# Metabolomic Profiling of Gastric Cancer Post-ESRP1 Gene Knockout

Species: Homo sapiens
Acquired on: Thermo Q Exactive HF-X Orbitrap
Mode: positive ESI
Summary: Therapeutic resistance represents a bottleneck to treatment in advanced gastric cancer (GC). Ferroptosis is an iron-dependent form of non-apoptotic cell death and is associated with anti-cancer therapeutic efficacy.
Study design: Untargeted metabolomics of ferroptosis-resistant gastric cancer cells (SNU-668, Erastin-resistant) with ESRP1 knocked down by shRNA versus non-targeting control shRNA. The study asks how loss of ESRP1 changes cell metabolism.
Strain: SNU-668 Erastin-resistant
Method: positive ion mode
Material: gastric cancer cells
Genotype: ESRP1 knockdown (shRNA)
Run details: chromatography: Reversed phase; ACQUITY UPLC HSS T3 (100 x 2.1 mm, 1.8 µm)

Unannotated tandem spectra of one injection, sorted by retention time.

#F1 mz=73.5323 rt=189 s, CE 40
(55.055, 233) (56.050, 62) (57.034, 33) (61.011, 76) (62.024, 367) (62.525, 63) (62.990, 25) (63.023, 28) (71.030, 1000) (71.530, 172) (72.028, 102)

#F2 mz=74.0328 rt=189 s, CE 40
(56.050, 55) (57.034, 73) (58.030, 22) (62.024, 368) (62.525, 75) (63.023, 49) (71.030, 1000) (71.530, 177) (72.028, 143)

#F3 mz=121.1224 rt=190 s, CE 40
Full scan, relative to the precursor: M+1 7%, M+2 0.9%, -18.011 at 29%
(65.039, 490) (79.055, 485) (93.070, 1000) (103.055, 350) (104.058, 807) (107.073, 404)

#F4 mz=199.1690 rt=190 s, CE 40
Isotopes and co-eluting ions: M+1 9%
(118.065, 101) (119.073, 103) (154.041, 1000)

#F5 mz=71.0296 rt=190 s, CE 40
(50.126, 50) (53.003, 60) (55.055, 605) (57.058, 207) (62.024, 394) (63.023, 54) (63.808, 40) (71.030, 1000)

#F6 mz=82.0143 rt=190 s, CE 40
(55.055, 115) (62.024, 454) (71.030, 1000) (80.035, 40) (82.014, 104)

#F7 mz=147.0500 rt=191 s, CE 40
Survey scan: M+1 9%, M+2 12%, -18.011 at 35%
(68.982, 570) (86.994, 861) (91.054, 1000) (119.085, 492) (135.057, 449)

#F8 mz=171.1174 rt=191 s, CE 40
(67.055, 34) (68.983, 258) (69.071, 39) (69.983, 506) (70.980, 534) (82.014, 60) (83.015, 139) (84.011, 119) (86.993, 325) (87.994, 780) (88.990, 689) (100.024, 49) (101.025, 84) (102.022, 100) (105.003, 247) (106.004, 504) (106.073, 29) (107.001, 490) (107.079, 27) (110.009, 40) (111.010, 176) (112.006, 166) (124.015, 32) (124.106, 186) (125.011, 39) (125.112, 1000) (126.091, 113) (126.115, 74) (128.020, 100) (129.020, 407) (130.017, 343) (130.040, 30) (148.027, 39) (148.051, 154) (149.047, 150) (171.116, 51)

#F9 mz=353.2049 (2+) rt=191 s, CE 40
(69.070, 155) (70.065, 327) (84.081, 94) (86.097, 1000) (87.056, 64) (110.058, 90) (110.073, 107) (114.091, 231) (115.086, 167) (120.081, 1000) (121.084, 96) (129.101, 64) (166.086, 410) (172.109, 96) (206.116, 88) (211.117, 95) (223.106, 170) (224.125, 157) (227.175, 128) (228.155, 61) (285.174, 61) (330.200, 124) (336.230, 474) (353.206, 584) (483.294, 97) (592.313, 94) (642.913, 74)

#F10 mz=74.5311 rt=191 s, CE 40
(54.914, 78) (56.050, 392) (56.965, 173) (57.034, 410) (58.029, 217) (62.024, 110) (62.525, 358) (63.023, 358) (71.030, 164) (71.530, 853) (72.028, 1000)

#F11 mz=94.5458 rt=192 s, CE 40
(62.024, 458) (63.023, 76) (67.055, 29) (71.030, 1000) (72.028, 181) (80.035, 29) (82.014, 83)

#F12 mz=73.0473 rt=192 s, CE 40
(55.018, 25) (55.055, 265) (56.050, 45) (57.034, 22) (61.011, 110) (62.024, 427) (62.525, 56) (62.990, 28) (71.030, 1000) (71.530, 146) (73.047, 487)

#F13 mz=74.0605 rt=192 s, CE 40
(56.050, 51) (56.965, 17) (57.034, 41) (58.029, 17) (62.024, 224) (62.525, 41) (63.023, 41) (71.030, 604) (71.530, 118) (72.028, 95) (74.060, 1000)

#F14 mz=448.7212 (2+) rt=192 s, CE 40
(70.066, 204) (72.081, 41) (84.045, 26) (84.081, 55) (86.096, 54) (87.044, 70) (87.055, 37) (91.406, 25) (103.054, 65) (110.071, 34) (115.052, 33) (115.086, 25) (120.081, 1000) (121.084, 75) (127.087, 32) (129.102, 45) (132.080, 35) (155.080, 29) (177.103, 46) (205.098, 71) (397.208, 123) (397.708, 58) (426.711, 29) (804.323, 30)

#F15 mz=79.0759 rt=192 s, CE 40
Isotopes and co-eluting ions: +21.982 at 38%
(51.024, 99) (53.003, 264) (53.039, 1000) (53.945, 52) (56.965, 144) (59.240, 63) (60.987, 60) (61.011, 170) (63.998, 309) (77.039, 193)

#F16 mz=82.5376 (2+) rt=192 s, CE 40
(55.055, 146) (62.024, 470) (62.525, 76) (63.023, 60) (71.030, 1000) (71.530, 186) (72.028, 131) (80.035, 30) (100.025, 116)

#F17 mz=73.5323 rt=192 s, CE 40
(55.055, 215) (56.050, 59) (56.058, 25) (57.034, 28) (61.011, 103) (62.024, 399) (62.525, 59) (62.991, 25) (63.023, 43) (71.030, 1000) (71.530, 147) (72.028, 118)

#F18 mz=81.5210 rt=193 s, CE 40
(53.039, 23) (62.024, 481) (71.030, 1000) (79.055, 98)

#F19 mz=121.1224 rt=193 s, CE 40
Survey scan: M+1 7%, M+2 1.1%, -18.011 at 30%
(65.039, 416) (79.055, 692) (90.104, 370) (91.055, 523) (93.069, 990) (95.048, 406) (104.058, 1000) (105.069, 651)

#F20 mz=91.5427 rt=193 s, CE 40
(56.965, 114) (62.024, 65) (65.039, 289) (66.022, 44) (71.029, 161) (72.938, 124) (73.047, 1000) (74.047, 84) (82.014, 294)

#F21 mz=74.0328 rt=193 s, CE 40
(56.050, 59) (57.034, 39) (58.029, 26) (62.024, 436) (62.525, 59) (63.023, 53) (71.030, 1000) (71.530, 181) (72.028, 165)

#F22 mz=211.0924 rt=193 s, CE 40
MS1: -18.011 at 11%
(68.982, 678) (70.065, 518) (86.993, 758) (94.991, 227) (105.003, 607) (110.009, 301) (128.019, 1000) (129.019, 254) (147.050, 692)

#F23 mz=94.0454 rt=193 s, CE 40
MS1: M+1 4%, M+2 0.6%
(62.024, 438) (63.023, 56) (71.030, 1000) (72.028, 143) (80.035, 41) (82.014, 66)

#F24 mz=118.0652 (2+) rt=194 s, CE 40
(55.055, 30) (58.065, 156) (58.954, 46) (59.073, 183) (72.081, 271) (79.055, 28) (91.054, 1000) (95.050, 32) (118.065, 819) (149.011, 27)

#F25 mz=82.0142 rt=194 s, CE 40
(55.055, 101) (62.024, 398) (71.029, 1000) (80.035, 44) (82.014, 106)

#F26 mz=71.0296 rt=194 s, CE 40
(53.003, 59) (55.055, 566) (57.058, 111) (62.024, 301) (62.525, 77) (71.030, 1000)

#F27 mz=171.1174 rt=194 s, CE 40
(67.054, 32) (68.983, 228) (69.070, 41) (69.983, 509) (70.980, 513) (82.014, 62) (83.015, 131) (84.012, 151) (86.993, 354) (87.994, 753) (88.990, 685) (100.025, 32) (101.025, 126) (102.022, 107) (105.003, 273) (106.004, 597) (107.001, 547) (107.079, 32) (109.102, 40) (110.008, 56) (111.010, 175) (112.006, 141) (124.015, 37) (124.106, 160) (125.012, 43) (125.112, 1000) (126.092, 32) (126.115, 62) (128.020, 87) (129.020, 461) (130.016, 384) (148.026, 42) (148.051, 169) (149.048, 126) (167.058, 30) (171.116, 52)

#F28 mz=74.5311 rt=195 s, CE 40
(56.050, 283) (57.034, 334) (58.029, 166) (62.525, 351) (63.023, 328) (71.030, 163) (71.530, 1000) (72.028, 766)

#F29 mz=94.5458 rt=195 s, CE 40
(62.024, 431) (63.023, 71) (67.055, 27) (71.030, 1000) (72.028, 183) (80.035, 39) (82.014, 74)

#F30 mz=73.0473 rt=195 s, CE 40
(55.055, 210) (56.050, 36) (61.011, 98) (62.024, 397) (62.525, 31) (62.990, 28) (71.030, 1000) (71.530, 131) (73.047, 426)

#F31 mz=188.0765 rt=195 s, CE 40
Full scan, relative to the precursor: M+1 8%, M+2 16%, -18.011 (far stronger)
(68.983, 567) (86.993, 1000) (100.024, 22) (105.003, 725) (110.009, 46) (118.065, 233) (123.014, 55) (128.019, 117) (129.040, 39) (142.066, 34) (143.073, 50) (144.080, 131) (146.033, 29) (146.060, 543) (147.049, 403) (165.062, 81) (170.061, 45)

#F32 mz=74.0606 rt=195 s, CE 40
(56.050, 34) (56.965, 18) (57.034, 42) (62.024, 293) (62.525, 44) (63.023, 43) (71.029, 688) (71.530, 95) (72.028, 94) (74.060, 1000)

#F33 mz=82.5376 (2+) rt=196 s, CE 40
(55.055, 163) (62.024, 438) (62.525, 70) (63.023, 52) (71.030, 1000) (71.530, 195) (72.028, 137) (80.035, 33) (82.538, 22) (100.024, 122)

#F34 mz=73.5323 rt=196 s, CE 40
(55.018, 33) (55.055, 279) (56.050, 55) (56.058, 26) (57.034, 23) (61.011, 99) (62.024, 430) (62.525, 53) (62.990, 35) (63.023, 39) (71.030, 1000) (71.530, 164) (72.028, 129)

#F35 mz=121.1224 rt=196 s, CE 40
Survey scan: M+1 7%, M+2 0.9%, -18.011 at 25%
(53.073, 424) (65.039, 461) (79.056, 498) (91.054, 494) (93.070, 1000) (104.059, 926) (105.070, 647) (107.073, 478)

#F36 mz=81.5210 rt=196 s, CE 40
(53.039, 23) (62.024, 481) (71.030, 1000) (79.055, 94)

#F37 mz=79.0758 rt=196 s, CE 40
(51.024, 95) (53.003, 152) (53.039, 1000) (56.965, 136) (59.066, 53) (60.951, 67) (61.011, 133) (63.998, 289) (71.383, 67) (77.039, 129)

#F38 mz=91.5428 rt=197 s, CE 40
(56.965, 107) (65.039, 278) (66.023, 70) (71.029, 150) (72.937, 118) (73.047, 1000) (74.047, 59) (80.037, 50) (82.014, 286)

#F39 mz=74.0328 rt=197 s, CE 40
(56.050, 72) (56.965, 22) (57.034, 66) (58.029, 22) (62.024, 397) (62.525, 55) (63.023, 40) (71.030, 1000) (71.530, 185) (72.028, 153)

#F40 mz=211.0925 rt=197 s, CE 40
(68.982, 555) (70.065, 392) (82.014, 189) (86.993, 540) (103.056, 181) (105.004, 347) (110.008, 350) (128.019, 1000) (130.014, 157) (147.050, 399)
